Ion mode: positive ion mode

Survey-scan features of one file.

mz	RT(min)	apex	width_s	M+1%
130.967	0.06	5.8e1	38	-
135.945	0.08	1.0e1	4	-
130.012	0.14	1.2e1	4	-
143.957	0.17	2.7e1	7	-
112.958	0.18	1.3e1	5	-
142.963	0.19	1.6e1	7	-
139.965	0.19	1.6e1	4	-
118.943	0.19	1.2e1	4	-
102.015	0.23	1.3e1	4	-
112.954	0.24	1.3e1	4	-
159.967	0.30	1.1e1	10	-
130.008	0.30	1.0e1	6	-
107.956	0.30	1.5e1	6	-
115.965	0.31	1.0e1	6	-
258.882	0.32	1.2e1	4	-
156.967	0.33	1.0e1	3	-
117.934	0.35	2.3e1	5	-
145.930	0.36	2.8e1	9	-
114.968	0.36	1.1e1	9	-
102.018	0.36	9.5e0	9	-
118.942	0.37	1.1e1	3	-
101.968	0.39	9.1e0	3	-
107.947	0.43	1.0e1	4	-
128.953	0.47	4.2e1	12	-
142.961	0.47	1.7e1	5	-
143.962	0.48	3.0e1	14	-
159.967	0.52	1.0e1	6	-
139.966	0.54	1.0e1	5	-
142.957	0.55	1.3e1	7	-
156.974	0.56	9.7e0	2	-
112.962	0.57	1.3e1	4	-
158.004	0.58	1.8e1	6	-
186.961	0.59	2.9e1	2	-
145.931	0.66	2.9e1	3	-
146.166	0.68	4.1e1	5	-
129.140	0.68	1.1e1	3	-
443.869	0.70	3.5e1	4	-
152.037	0.70	3.3e1	3	-
115.991	0.70	2.9e1	4	-
233.927	0.70	2.3e1	2	-
153.036	0.70	2.1e1	2	-
570.826	0.70	2.0e1	4	-
788.789	0.70	1.6e1	3	-
931.778	0.70	1.1e1	3	-
755.839	0.71	5.3e1	3	-
256.947	0.71	4.8e1	4	-
483.854	0.71	4.3e1	4	-
110.264	0.71	3.9e1	4	-
785.809	0.71	3.9e1	3	-
728.834	0.71	3.6e1	3	-
684.812	0.71	3.6e1	3	-
453.894	0.71	3.2e1	4	-
753.867	0.71	3.2e1	3	-
232.926	0.71	2.9e1	5	-
387.876	0.71	2.9e1	4	-
585.883	0.71	2.9e1	3	-
942.761	0.71	2.1e1	3	-
713.781	0.71	2.0e1	3	-
329.896	0.71	1.9e1	3	-
218.984	0.71	1.8e1	2	-
942.278	0.71	1.6e1	3	-
416.865	0.72	5.8e1	3	-
452.900	0.72	5.1e1	3	-
556.859	0.72	4.6e1	4	-
301.900	0.72	4.5e1	5	-
754.851	0.72	4.4e1	3	-
557.862	0.72	4.3e1	3	-
497.907	0.72	4.1e1	3	-
297.944	0.72	3.4e1	3	-
133.000	0.72	2.9e1	4	-
149.953	0.72	2.7e1	3	-
841.823	0.72	1.8e1	3	-
637.801	0.72	1.6e1	3	-
903.771	0.72	1.4e1	3	-
398.820	0.72	1.3e1	3	-
129.032	0.73	5.9e1	3	-
100.026	0.73	5.1e1	4	-
123.041	0.73	4.1e1	5	-
242.002	0.73	3.2e1	4	-
145.939	0.73	2.6e1	4	-
972.275	0.73	1.2e1	3	-
216.914	0.73	1.2e1	3	-
170.069	0.73	1.1e1	3	-
117.945	0.74	3.4e1	4	-
105.005	0.74	2.8e1	5	-
530.854	0.74	2.7e1	4	-
1314.324	0.79	5.4e1	3	-
133.061	0.85	4.3e1	3	-
220.035	0.87	2.1e1	4	-
115.040	0.91	3.0e1	4	-
120.067	0.91	3.0e1	3	-
527.153	0.92	5.5e1	3	-
326.110	0.92	5.1e1	2	-
112.049	0.93	5.7e1	2	-
644.169	0.93	4.3e1	2	-
712.193	0.93	4.2e1	3	-
306.135	0.93	3.7e1	3	-
204.086	0.93	3.3e1	5	-
106.051	0.94	1.9e1	6	-
837.136	0.95	5.9e1	3	-
797.122	0.95	4.8e1	3	-
133.060	0.95	3.4e1	6	-
805.172	0.95	3.3e1	3	-
482.027	0.95	3.2e1	4	-
836.136	0.95	3.2e1	4	-
275.996	0.95	3.0e1	3	-
264.021	0.96	4.2e1	5	-
219.024	0.96	2.2e1	7	-
105.111	0.97	2.0e1	5	-
519.000	0.98	3.5e1	3	-
157.010	0.98	2.4e1	5	-
623.057	0.99	6.2e1	2	-
366.107	0.99	4.5e1	6	-
517.994	0.99	2.4e1	4	-
265.008	1.00	4.7e1	3	-
222.936	1.00	2.4e1	3	-
106.054	1.00	1.8e1	5	-
997.050	1.00	1.3e1	4	-
630.930	1.00	1.1e1	5	-
212.843	1.01	2.7e1	5	-
897.058	1.01	1.6e1	2	-
494.009	1.02	2.1e1	6	-
509.038	1.02	1.9e1	3	-
805.167	1.02	1.8e1	4	-
463.078	1.02	1.8e1	7	-
518.999	1.03	3.1e1	4	-
134.041	1.04	2.3e1	4	-
143.034	1.04	1.6e1	8	-
739.159	1.04	1.5e1	5	-
591.987	1.04	1.5e1	2	-
429.936	1.04	9.2e0	5	-
837.117	1.05	1.7e1	5	-
116.066	1.05	1.3e1	5	-
397.046	1.06	2.2e1	6	-
652.928	1.07	1.8e1	3	-
707.205	1.07	1.2e1	6	-
205.951	1.08	2.1e1	4	-
134.045	1.08	1.9e1	6	-
305.145	1.08	1.2e1	6	-
265.017	1.11	2.2e1	5	-
113.966	1.11	1.9e1	8	-
332.972	1.12	1.2e1	5	-
203.051	1.12	1.2e1	5	-
205.953	1.14	2.4e1	4	-
277.965	1.15	5.5e1	4	-
148.061	1.15	4.6e1	4	-
495.017	1.15	1.8e1	6	-
322.972	1.16	2.6e1	5	-
230.989	1.18	2.1e1	4	-
150.050	1.18	9.3e0	6	-
118.086	1.19	2.7e1	8	-
127.041	1.19	2.3e1	2	-
141.960	1.20	2.2e1	3	-
543.122	1.21	4.2e1	7	-
396.041	1.21	2.2e1	4	-
325.041	1.23	5.2e1	6	-
362.998	1.23	5.8e1	4	-
455.092	1.23	1.3e1	5	-
378.978	1.23	1.0e1	5	-
276.116	1.24	3.7e1	4	-
128.952	1.24	1.8e1	7	-
133.039	1.24	1.8e1	5	-
115.039	1.25	1.9e1	5	-
148.063	1.27	3.2e1	5	-
141.957	1.27	2.7e1	4	-
145.956	1.28	1.2e1	4	-
275.990	1.29	3.2e1	4	-
111.008	1.29	1.5e1	4	-
134.048	1.29	1.2e1	6	-
365.101	1.29	3.1e1	3	-
129.023	1.30	3.1e1	5	-
543.129	1.31	4.1e1	4	-
145.048	1.31	1.2e1	7	-
101.019	1.31	1.0e1	7	-
356.153	1.32	3.9e1	2	-
460.199	1.32	3.0e1	3	-
645.170	1.32	1.6e1	2	-
145.961	1.32	1.5e1	4	-
147.078	1.32	1.4e1	5	-
308.086	1.33	3.4e1	3	-
189.039	1.33	1.9e1	16	-
350.071	1.34	4.2e1	5	-
124.042	1.34	3.8e1	2	-
242.561	1.34	3.2e1	3	-
157.016	1.34	3.6e1	5	-
148.056	1.35	3.2e1	3	-
230.995	1.35	2.8e1	3	-
393.990	1.35	2.0e1	3	-
158.962	1.36	2.0e1	6	-
263.952	1.37	1.7e1	6	-
128.957	1.38	2.0e1	4	-
141.960	1.40	3.6e1	5	-
102.055	1.40	1.0e1	4	-
104.053	1.41	3.9e1	3	-
261.046	1.41	1.9e1	5	-
104.055	1.43	3.7e1	6	-
130.048	1.44	2.5e1	8	-
113.964	1.44	2.1e1	7	-
158.965	1.45	2.5e1	5	-
141.958	1.48	2.4e1	3	-
118.086	1.48	1.4e1	6	-
113.025	1.50	5.8e1	4	-
462.981	1.50	5.5e1	2	-
143.036	1.50	4.2e1	5	-
452.986	1.50	2.9e1	4	-
244.991	1.50	2.2e1	6	-
451.986	1.50	2.0e1	5	-
454.971	1.50	1.2e1	7	-
405.983	1.51	4.8e1	3	-
157.011	1.51	4.8e1	4	-
125.022	1.51	3.9e1	4	-
141.020	1.51	3.6e1	5	-
187.019	1.51	1.5e1	4	-
175.024	1.51	3.5e1	5	-
431.952	1.51	1.9e1	5	-
230.992	1.52	5.9e1	5	-
215.018	1.52	5.6e1	4	-
442.982	1.52	2.6e1	3	-
287.976	1.52	2.4e1	6	-
116.068	1.52	1.3e1	5	-
147.032	1.53	3.8e1	4	-
189.120	1.53	3.3e1	3	-
140.009	1.53	2.6e1	4	-
187.107	1.53	2.4e1	7	-
406.145	1.54	3.6e1	5	-
201.959	1.54	2.6e1	6	-
364.057	1.55	1.4e1	5	-
263.954	1.56	3.3e1	8	-
568.129	1.56	1.6e1	3	-
673.169	1.56	4.3e1	5	-
338.090	1.56	4.3e1	5	-
381.073	1.56	3.8e1	6	-
307.079	1.57	1.2e1	4	-
175.110	1.59	1.7e1	3	-
128.951	1.60	2.3e1	7	-
188.091	1.61	1.6e1	7	-
246.149	1.61	1.3e1	7	-
130.049	1.62	4.6e1	13	-
114.968	1.62	1.0e1	17	-
143.958	1.63	2.2e1	9	-
153.041	1.63	1.2e1	5	-
256.133	1.64	2.8e1	4	-
182.080	1.64	2.6e1	4	-
104.106	1.65	2.8e1	8	-
201.955	1.66	1.3e1	3	-
193.932	1.67	1.1e1	3	-
104.110	1.67	2.6e1	7	-
246.142	1.67	1.0e1	5	-
124.052	1.70	1.6e1	4	-
127.035	1.71	1.0e1	6	-
128.952	1.73	3.1e1	13	-
111.029	1.73	1.2e1	4	-
129.016	1.73	1.4e1	5	-
130.969	1.76	2.9e1	12	-
170.080	1.76	1.4e1	2	-
158.963	1.78	5.3e1	15	-
348.074	1.78	4.1e1	4	-
145.936	1.78	2.4e1	6	-
121.066	1.80	3.4e1	4	-
130.964	1.82	2.5e1	5	-
331.066	1.83	1.9e1	3	-
349.047	1.83	1.3e1	4	-
645.161	1.84	2.0e1	3	-
114.975	1.86	9.3e0	3	-
205.037	1.87	2.5e1	6	-
217.121	1.87	1.6e1	6	-
137.073	1.88	2.7e1	5	-
539.116	1.88	9.1e0	5	-
538.120	1.89	5.4e1	4	-
243.041	1.89	1.5e1	4	-
119.051	1.89	5.2e1	5	-
275.564	1.89	3.6e1	3	-
290.981	1.89	3.5e1	5	-
279.100	1.89	1.8e1	5	-
152.059	1.90	6.0e1	3	-
259.040	1.90	2.5e1	4	-
486.112	1.90	1.8e1	4	-
334.037	1.90	1.7e1	4	-
830.271	1.90	1.0e1	3	-
104.114	1.90	1.0e1	5	-
113.964	1.91	4.5e1	8	-
549.235	1.91	1.1e1	4	-
233.150	1.92	3.3e1	3	-
215.972	1.92	1.3e1	2	-
322.079	1.93	3.3e1	3	-
170.040	1.94	5.9e1	5	-
130.965	1.94	2.5e1	3	-
114.970	1.94	1.2e1	3	-
134.102	1.95	1.0e1	4	-
133.107	1.96	5.7e1	3	-
462.260	1.96	4.6e1	2	-
261.159	1.96	9.5e0	3	-
121.065	1.98	1.9e1	5	-
411.004	1.98	1.8e1	4	-
128.952	1.99	2.4e1	4	-
247.128	2.00	3.4e1	7	-
158.963	2.00	5.2e1	5	-
219.136	2.00	4.8e1	5	-
233.147	2.01	4.8e1	3	-
186.957	2.01	1.7e1	7	-
130.006	2.02	1.0e1	5	-
288.199	2.04	3.8e1	4	-
116.074	2.04	3.7e1	5	-
258.146	2.05	2.6e1	5	-
193.126	2.05	1.9e1	5	-
447.196	2.05	2.7e1	4	-
186.073	2.05	1.5e1	2	-
112.958	2.08	1.1e1	7	-
186.955	2.09	1.9e1	6	-
464.228	2.11	1.2e1	4	-
141.960	2.11	4.7e1	30	-
184.061	2.11	3.4e1	5	-
246.142	2.12	2.2e1	4	-
113.966	2.14	4.3e1	8	-
230.154	2.14	2.1e1	2	-
307.073	2.14	2.1e1	5	-
157.998	2.14	2.0e1	8	-
201.123	2.14	1.3e1	6	-
158.005	2.15	1.7e1	6	-
260.066	2.16	1.2e1	3	-
113.961	2.16	4.2e1	5	-
114.975	2.16	1.1e1	6	-
385.009	2.17	1.1e1	2	-
123.045	2.17	1.1e1	7	-
384.015	2.17	1.1e1	4	-
568.130	2.21	4.3e1	4	38
128.954	2.21	4.3e1	4	-
317.187	2.22	1.7e1	4	-
113.966	2.22	4.7e1	4	-
150.056	2.23	2.9e1	3	-
288.203	2.23	1.3e1	3	-
159.963	2.24	1.0e1	8	-
269.113	2.25	5.0e1	4	-
117.935	2.26	1.1e1	12	-
491.196	2.27	2.9e1	3	-
323.066	2.27	1.7e1	5	-
158.005	2.27	2.3e1	4	-
160.076	2.28	4.7e1	3	-
209.048	2.28	1.8e1	2	-
114.970	2.29	1.0e1	3	-
538.128	2.30	5.4e1	4	-
253.119	2.31	2.0e1	4	-
140.048	2.31	1.3e1	7	-
130.009	2.31	1.0e1	4	-
111.020	2.32	2.3e1	6	-
348.194	2.32	1.7e1	3	-
128.951	2.33	5.3e1	15	-
464.212	2.33	1.7e1	4	-
331.198	2.33	2.5e1	3	-
283.133	2.34	5.9e1	3	-
139.034	2.35	1.6e1	4	-
143.961	2.36	1.3e1	3	-
114.976	2.37	1.6e1	5	-
215.137	2.38	3.1e1	3	-
158.003	2.38	2.3e1	11	-
145.931	2.38	1.3e1	7	-
321.095	2.42	3.4e1	4	-
459.208	2.42	1.4e1	7	-
186.956	2.43	2.9e1	10	-
117.934	2.44	9.1e0	6	-
130.968	2.44	5.5e1	24	-
113.962	2.44	5.5e1	4	-
215.144	2.46	2.2e1	5	-
334.159	2.46	2.1e1	3	-
120.082	2.46	1.4e1	10	-
201.127	2.46	1.3e1	3	-
169.975	2.46	1.3e1	3	-
115.964	2.46	9.8e0	4	-
141.959	2.47	4.4e1	8	-
111.983	2.47	1.2e1	6	-
138.053	2.47	1.0e1	3	-
348.178	2.49	1.2e1	3	-
130.008	2.49	1.0e1	6	-
113.965	2.49	5.6e1	36	-
116.069	2.50	2.2e1	4	-
219.966	2.51	4.0e1	3	-
304.157	2.51	1.2e1	5	-
219.019	2.52	1.0e1	5	-
103.054	2.55	5.9e1	3	-
389.209	2.56	1.8e1	4	-
188.037	2.58	1.9e1	2	-
348.174	2.60	2.7e1	3	-
434.158	2.61	3.7e1	4	-
361.206	2.61	1.2e1	6	-
368.099	2.62	5.5e1	3	-
186.953	2.62	2.4e1	10	-
206.041	2.63	1.5e1	5	-
102.014	2.63	1.2e1	4	-
452.162	2.63	1.0e1	3	-
317.182	2.64	5.7e1	3	-
158.006	2.64	2.6e1	7	-
332.177	2.64	2.2e1	3	-
117.934	2.64	1.1e1	4	-
195.125	2.66	2.4e1	3	-
155.036	2.66	2.1e1	2	-
370.996	2.66	1.4e1	5	-
157.136	2.66	2.8e1	3	-
132.104	2.66	2.1e1	2	-
137.024	2.66	1.4e1	4	-
111.985	2.66	9.1e0	8	-
